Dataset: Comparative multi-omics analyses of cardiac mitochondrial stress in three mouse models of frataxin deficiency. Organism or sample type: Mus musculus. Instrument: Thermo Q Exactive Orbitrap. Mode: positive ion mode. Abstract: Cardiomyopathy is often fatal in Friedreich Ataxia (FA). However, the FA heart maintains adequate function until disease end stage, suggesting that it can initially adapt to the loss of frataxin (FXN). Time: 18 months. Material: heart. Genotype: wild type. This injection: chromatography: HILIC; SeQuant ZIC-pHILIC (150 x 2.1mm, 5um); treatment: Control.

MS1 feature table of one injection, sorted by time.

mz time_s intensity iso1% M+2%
85.028 366 5.1e4 - -
374.017 366 4.2e4 - -
148.097 366 3.6e4 - -
342.238 366 3.3e4 - -
70.064 366 3.2e4 - -
105.042 368 3.3e5 - -
158.117 368 3.2e5 10 -
138.055 368 2.8e5 10 -
215.139 368 6.5e4 - -
216.170 368 4.0e4 - -
289.040 369 2.9e5 11 -
116.107 369 2.4e5 9 -
250.051 369 8.2e4 - -
189.123 369 5.2e4 - -
555.092 369 4.1e4 - -
305.014 369 3.0e4 - -
325.017 370 8.9e4 - -
431.052 370 5.2e4 - -
242.151 370 5.1e4 - -
390.075 370 4.4e4 - -
368.093 370 4.3e4 - -
248.064 370 4.0e4 - -
392.287 370 3.3e4 - -
226.082 370 3.3e4 - -
224.088 370 2.8e4 - -
311.022 371 8.0e4 - -
263.136 371 6.3e4 - -
346.999 371 4.0e4 - -
371.043 371 3.0e4 - -
402.212 373 2.3e5 20 -
72.080 373 1.5e5 - -
219.071 373 1.4e5 - -
70.065 373 1.4e5 - -
229.176 373 1.2e5 - -
175.045 373 4.0e4 - -
189.073 373 3.1e4 - -
316.186 373 3.0e4 - -
134.060 374 1.3e5 - -
229.998 374 3.8e4 - -
139.050 375 2.1e5 - -
241.054 375 8.2e4 - -
469.302 375 7.7e4 - -
125.083 375 4.9e4 - -
143.118 375 4.5e4 - -
155.118 375 3.8e4 - -
299.006 375 3.6e4 - -
292.163 375 3.1e4 - -
318.191 377 2.0e5 18 -
70.065 377 1.7e5 - -
72.080 377 1.7e5 - -
142.086 377 1.7e5 - -
139.098 377 1.7e5 - -
267.110 377 1.5e5 - -
257.980 377 7.6e4 - -
186.995 377 3.5e4 - -
333.139 377 3.4e4 - -
166.122 378 2.0e5 - -
121.039 378 8.3e4 - -
233.113 378 5.9e4 - -
316.080 378 4.5e4 - -
207.081 378 3.6e4 - -
225.090 378 2.9e4 - -
129.102 379 6.2e4 - -
114.055 379 5.3e4 - -
316.067 379 3.6e4 - -
211.152 379 3.5e4 - -
287.207 379 3.1e4 - -
74.096 380 1.9e5 - -
229.201 380 5.9e4 - -
286.175 380 3.5e4 - -
210.112 380 2.9e4 - -
120.102 382 9.0e4 - -
125.090 382 4.1e4 - -
434.195 382 3.2e4 - -
180.159 383 5.7e4 - -
759.221 383 2.9e4 55 -
239.050 383 2.8e4 - -
202.991 384 1.5e5 - -
222.036 384 5.6e4 - -
137.039 384 5.3e4 - -
164.136 384 3.2e4 - -
181.009 385 4.6e5 5 -
276.180 385 1.8e5 19 -
225.083 385 1.7e5 7 -
244.089 385 1.5e5 15 -
192.105 385 1.2e5 - -
279.068 385 8.9e4 20 -
122.554 385 6.3e4 - -
178.072 385 5.8e4 - -
219.133 385 5.6e4 - -
136.021 385 4.5e4 - -
185.057 385 3.6e4 - -
241.061 385 3.5e4 - -
392.096 385 2.9e4 - -
183.072 385 2.9e4 - -
246.134 385 2.9e4 - -
160.025 387 7.2e4 - -
196.983 387 6.0e4 - -
273.084 387 6.0e4 - -
121.072 387 5.6e4 - -
339.030 387 3.9e4 - -
218.966 387 3.8e4 - -
204.063 387 3.6e4 - -
222.148 387 3.5e4 - -
323.021 387 3.3e4 - -
184.068 387 3.2e4 - -
113.051 387 3.1e4 - -
317.048 387 2.8e4 - -
203.062 388 3.7e5 12 16
195.099 388 1.9e5 7 -
138.043 388 1.2e5 - -
180.102 388 7.4e4 - -
186.054 388 4.6e4 - -
311.040 388 4.4e4 - -
231.084 388 4.2e4 - -
260.062 388 3.9e4 - -
154.072 388 3.4e4 - -
301.039 388 2.9e4 - -
184.057 389 3.2e5 - -
102.066 389 2.2e5 - -
74.096 389 2.0e5 - -
210.149 389 1.9e5 - -
176.139 389 1.6e5 - -
215.103 389 5.6e4 - -
164.107 391 5.9e4 - -
208.133 393 3.8e4 - -
123.079 393 3.3e4 - -
260.160 393 3.0e4 - -
136.062 395 4.2e5 - -
178.086 395 1.5e5 9 -
225.033 395 1.1e5 - -
200.997 395 4.3e4 - -
128.953 396 4.8e5 - -
182.081 396 4.6e5 10 -
247.004 396 1.7e5 13 16
329.006 396 6.6e4 - -
277.103 396 6.1e4 - -
168.946 396 5.0e4 - -
299.084 396 4.2e4 - -
112.050 397 3.2e5 7 -
104.992 397 1.6e5 - -
228.098 397 1.0e5 - -
250.079 397 5.2e4 - -
189.123 397 4.7e4 - -
100.039 397 3.0e4 - -
200.128 399 3.3e4 - -
222.005 399 3.1e4 - -
186.995 399 2.8e4 - -
202.155 400 2.5e5 10 -
165.102 400 5.1e4 - -
244.111 400 4.6e4 - -
140.070 400 4.2e4 - -
146.165 400 3.2e4 - -
206.139 401 3.8e4 - -
213.123 401 3.7e4 - -
148.993 401 3.7e4 - -
149.107 401 3.4e4 - -
246.090 401 2.9e4 - -
132.102 403 4.4e5 - -
169.061 403 3.0e5 9 -
219.170 403 1.9e5 - -
186.124 403 1.2e5 - -
144.982 403 8.9e4 - -
328.223 403 5.4e4 - -
174.149 403 4.3e4 - -
274.139 403 3.5e4 - -
150.077 403 3.3e4 - -
190.155 403 3.3e4 - -
304.222 404 1.8e5 18 -
199.001 404 9.1e4 - -
207.170 404 5.9e4 - -
172.116 404 4.7e4 - -
421.137 404 4.2e4 - -
316.014 404 2.8e4 - -
311.085 405 1.1e5 28 17
292.053 405 6.8e4 - -
76.078 405 5.9e4 - -
159.100 405 3.8e4 - -
562.176 405 3.4e4 - -
284.147 405 3.3e4 - -
268.008 405 3.2e4 - -
196.064 405 3.2e4 - -
518.212 405 3.1e4 - -
98.057 406 3.9e5 - -
144.081 406 2.5e5 13 -
207.112 406 1.2e5 15 -
397.110 406 9.8e4 - -
270.058 406 7.3e4 - -
255.091 406 6.8e4 - -
131.049 406 6.2e4 - -
250.043 406 4.7e4 - -
457.119 406 4.5e4 39 -
181.014 406 4.5e4 - -
540.194 406 3.7e4 - -
413.155 406 3.2e4 - -
118.065 408 2.7e5 10 -
152.141 408 2.0e5 - -
289.103 408 1.5e5 19 17
151.137 408 1.5e5 - -
134.129 408 1.3e5 - -
151.149 408 1.2e5 - -
139.084 408 1.2e5 - -
103.054 408 1.0e5 - -
149.060 408 9.4e4 - -
174.128 408 9.3e4 - -
190.086 408 7.7e4 - -
167.083 408 7.5e4 - -
151.152 408 7.3e4 - -
77.073 408 7.0e4 - -
90.091 408 6.7e4 - -
295.027 408 5.2e4 - -
226.024 408 4.7e4 - -
151.154 408 4.4e4 - -
416.143 408 3.7e4 - -
248.076 408 3.6e4 - -
76.079 408 3.3e4 - -
251.076 408 3.0e4 - -
192.102 408 2.9e4 - -
394.160 408 2.8e4 - -
77.079 409 5.1e5 7 -
336.043 409 9.6e4 - -
352.061 409 8.0e4 22 -
114.031 409 5.4e4 - -
188.032 409 4.0e4 - -
72.081 409 3.9e4 - -
237.086 409 3.3e4 - -
173.126 409 3.0e4 - -
148.982 410 1.7e5 - -
85.028 410 1.6e5 - -
146.980 410 3.8e4 - -
136.062 411 4.2e5 - -
148.097 411 2.1e5 - -
188.128 411 5.9e4 - -
164.067 411 4.9e4 - -
360.069 411 4.0e4 - -
227.139 411 3.9e4 - -
140.002 411 3.2e4 - -
250.017 411 2.9e4 - -
85.028 413 2.9e5 - -
102.055 413 7.7e4 - -
117.102 413 6.6e4 - -
176.107 414 6.7e4 - -
279.191 415 2.9e5 - -
318.077 415 1.1e5 - -
169.079 415 7.6e4 - -
204.104 416 4.2e5 - -
204.144 416 2.8e5 - -
100.111 416 1.4e5 - -
180.102 416 1.1e5 - -
389.150 416 7.0e4 - -
132.096 416 5.9e4 - -
184.064 418 2.2e5 - -
126.055 418 1.2e5 - -
204.833 418 1.1e5 - -
236.074 418 8.7e4 - -
133.099 418 6.6e4 - -
176.066 419 3.6e5 - -
106.086 419 1.4e5 - -
206.045 419 7.3e4 - -
162.112 419 3.8e4 - -
179.005 420 3.9e5 - -
255.118 420 3.0e5 - -
277.100 420 2.5e5 - -
102.091 420 2.1e5 - -
167.031 420 2.1e5 - -
242.079 420 1.8e5 - -
100.111 420 1.5e5 - -
429.220 420 1.3e5 - -
115.095 420 9.6e4 - -
133.133 420 7.8e4 - -
460.223 420 7.3e4 - -
348.174 420 3.9e4 - -
367.168 420 3.3e4 - -
173.128 421 3.9e5 5 -
210.043 421 1.2e5 - -
216.058 421 9.5e4 - -
199.001 421 8.8e4 - -
345.186 421 8.2e4 - -
329.142 421 3.9e4 - -
212.091 423 4.4e4 - -
196.004 424 5.8e4 - -
130.086 425 2.2e5 - -
204.030 425 1.2e5 - -
231.158 425 8.9e4 - -
204.063 425 6.7e4 - -
193.154 426 2.8e5 - -
247.004 426 9.8e4 - -
186.112 426 8.4e4 - -
213.160 426 4.3e4 - -
152.107 428 4.3e5 11 -
118.102 428 4.9e4 - -
329.005 428 4.4e4 - -
149.023 428 4.0e4 - -
316.080 428 3.9e4 - -
164.037 428 3.4e4 - -
159.099 428 3.4e4 - -
124.076 428 3.1e4 - -
156.042 429 3.8e5 - -
216.142 429 1.1e5 - -
131.162 429 8.5e4 - -
192.102 429 7.7e4 - -
349.028 429 5.3e4 - -
275.232 429 4.8e4 - -
108.081 429 4.3e4 - -
202.991 429 4.2e4 - -
154.086 429 4.1e4 - -
610.183 429 3.1e4 - -
313.051 430 3.5e5 15 -
119.083 430 3.4e5 9 -
346.233 430 1.2e5 - -
213.142 430 1.1e5 - -
209.092 430 1.1e5 - -
439.100 430 7.8e4 - -
137.039 430 6.5e4 - -
181.014 430 3.6e4 - -
397.033 430 3.0e4 - -
408.148 431 5.0e5 19 -
324.090 431 8.2e4 - -
433.081 431 8.0e4 16 -
326.159 431 7.2e4 - -
181.094 431 5.8e4 - -
177.136 431 5.1e4 - -
376.047 431 4.4e4 - -
102.066 431 4.3e4 - -
88.112 431 4.2e4 - -
172.169 431 3.8e4 - -
684.201 431 3.4e4 - -
343.197 431 2.9e4 - -
118.092 433 3.2e5 - -
137.050 433 1.2e5 - -
288.191 433 7.1e4 - -
137.053 433 6.4e4 - -
221.092 433 5.8e4 - -
241.227 433 5.2e4 - -
84.057 433 4.7e4 - -
181.009 433 4.1e4 - -
359.178 434 9.8e4 - -
354.284 434 5.9e4 - -
243.133 434 5.0e4 - -
154.072 434 3.6e4 - -
365.227 434 3.3e4 - -
196.097 434 3.3e4 - -
554.143 434 3.0e4 - -
475.169 434 2.9e4 - -
332.163 435 2.0e5 18 -
283.113 435 9.4e4 - -
778.247 435 4.6e4 - -
112.075 435 3.3e4 - -
113.059 435 3.2e4 - -
138.043 436 3.0e5 - -
311.126 436 1.8e5 - -
184.097 436 1.7e5 - -
532.162 436 1.6e5 20 -
90.091 436 1.2e5 - -
333.109 436 1.1e5 - -
270.084 436 1.0e5 - -
483.193 436 7.1e4 - -
160.062 436 6.5e4 - -
800.239 436 6.1e4 - -
72.081 436 5.5e4 - -
174.149 436 5.2e4 - -
155.118 436 3.5e4 - -
255.090 436 3.4e4 - -
83.057 436 3.4e4 - -
105.074 436 3.2e4 - -
185.092 436 3.0e4 - -
510.181 437 3.7e5 19 -
202.107 437 3.3e5 10 -
575.124 437 2.4e5 24 13
461.210 437 2.4e5 - -
178.072 437 2.2e5 6 -
502.157 437 2.0e5 20 -
258.073 437 1.9e5 9 -
581.132 437 1.4e5 24 -
392.104 437 1.0e5 42 -
227.138 437 8.1e4 - -
480.175 437 8.1e4 - -
288.228 437 6.3e4 - -
453.187 437 6.1e4 - -
505.174 437 5.8e4 - -
619.158 437 5.1e4 - -
461.196 437 4.6e4 - -
243.097 437 3.1e4 - -
351.078 437 3.1e4 - -
257.074 437 3.1e4 - -
144.138 437 3.0e4 - -
221.115 437 2.9e4 - -
264.081 439 2.2e5 - -
248.138 439 2.1e5 - -
159.027 439 1.3e5 - -
181.064 439 8.4e4 - -
372.151 439 6.1e4 - -
228.232 439 4.6e4 - -
483.178 439 4.6e4 - -
354.078 439 4.4e4 - -
603.114 439 4.1e4 - -
251.114 439 3.7e4 - -
327.140 440 3.4e5 14 -
270.130 440 1.5e5 - -
85.028 440 1.2e5 - -
